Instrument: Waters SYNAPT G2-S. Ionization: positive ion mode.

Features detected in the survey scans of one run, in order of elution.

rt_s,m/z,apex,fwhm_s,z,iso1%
759,397.303,3.7e2,8,-,-
759,135.080,3.2e2,11,-,-
759,181.147,3.2e2,9,-,-
759,848.643,3.2e2,6,-,-
759,236.175,2.9e2,9,-,-
759,249.188,2.6e2,11,-,-
759,121.065,2.5e2,17,-,-
759,549.427,2.4e2,6,-,-
760,293.216,3.8e2,5,-,-
760,719.530,3.6e2,6,-,-
760,790.603,3.0e2,16,-,-
760,486.354,2.7e2,5,-,-
761,391.231,5.0e2,9,-,-
761,158.098,3.5e2,15,-,-
761,634.456,3.4e2,8,-,-
761,702.507,2.5e2,7,-,-
761,321.243,4.6e2,1,-,-
761,953.606,4.6e2,5,-,-
761,691.507,3.3e2,6,-,-
761,337.109,2.6e2,16,-,-
761,170.098,3.6e2,6,-,-
761,615.468,3.2e2,6,-,-
761,365.146,3.1e2,3,-,-
761,98.072,3.0e2,6,-,-
761,219.138,2.7e2,9,-,-
761,77.039,2.5e2,6,-,-
761,128.120,2.3e2,6,-,-
761,848.529,2.3e2,7,1,80
762,228.272,5.0e2,8,-,-
762,379.229,4.5e2,3,-,-
762,221.155,2.8e2,10,-,-
762,427.284,2.8e2,4,-,-
762,551.512,2.7e2,14,-,-
762,420.289,2.5e2,8,-,-
762,135.094,2.5e2,3,-,-
762,123.068,3.7e2,37,-,-
762,441.191,2.8e2,4,-,-
762,236.169,2.6e2,3,-,-
762,460.201,2.5e2,9,-,-
763,457.298,4.7e2,16,-,-
763,441.304,4.6e2,15,-,-
763,200.147,3.3e2,17,-,-
763,175.135,2.5e2,17,-,-
763,270.109,5.1e2,6,-,-
763,421.240,4.4e2,15,-,-
763,561.240,3.4e2,4,-,-
763,518.897,3.3e2,3,-,-
763,920.726,3.2e2,4,-,-
763,720.543,3.2e2,4,-,-
763,254.252,2.5e2,6,-,-
763,459.283,2.5e2,4,-,-
763,425.333,2.4e2,12,-,-
764,215.107,3.1e2,13,-,-
764,777.486,3.0e2,5,-,-
764,365.212,5.3e2,4,-,-
764,414.438,4.4e2,6,-,-
764,363.258,4.0e2,6,-,-
764,730.509,2.7e2,6,-,-
764,214.257,2.6e2,5,-,-
764,105.070,2.5e2,6,-,-
765,273.225,5.2e2,7,-,-
765,195.125,3.7e2,6,-,-
765,427.291,3.4e2,10,-,-
765,336.135,3.2e2,7,-,-
765,678.490,3.2e2,4,-,-
765,592.133,2.5e2,4,-,-
766,777.494,3.8e2,6,-,-
766,351.108,3.2e2,16,-,-
766,225.117,3.1e2,3,-,-
766,565.366,3.1e2,6,-,-
766,397.276,3.0e2,7,-,-
766,273.172,2.9e2,4,-,-
766,947.402,2.7e2,5,-,-
766,409.278,2.6e2,6,-,-
766,350.272,2.5e2,5,-,-
766,176.104,2.4e2,4,-,-
766,686.480,4.8e2,4,-,-
766,325.184,3.4e2,3,-,-
766,451.181,2.9e2,8,-,-
766,83.061,2.5e2,9,-,-
766,174.080,2.5e2,9,-,-
767,692.509,4.2e2,2,-,-
767,171.140,3.9e2,4,-,-
767,350.260,3.4e2,6,-,-
767,537.496,2.8e2,7,-,-
767,295.092,2.6e2,3,-,-
767,664.526,2.5e2,3,-,-
767,776.487,5.8e2,4,-,-
767,233.076,3.8e2,14,-,-
767,864.711,3.4e2,7,-,-
767,245.229,3.3e2,21,-,-
767,311.224,2.8e2,2,-,-
767,137.966,2.4e2,6,-,-
767,371.229,2.3e2,5,-,-
767,107.061,5.4e2,24,-,-
767,126.961,4.6e2,35,-,-
767,396.213,3.1e2,1,-,-
767,871.200,2.6e2,5,-,-
767,703.559,2.5e2,11,-,-
767,598.096,2.4e2,3,-,-
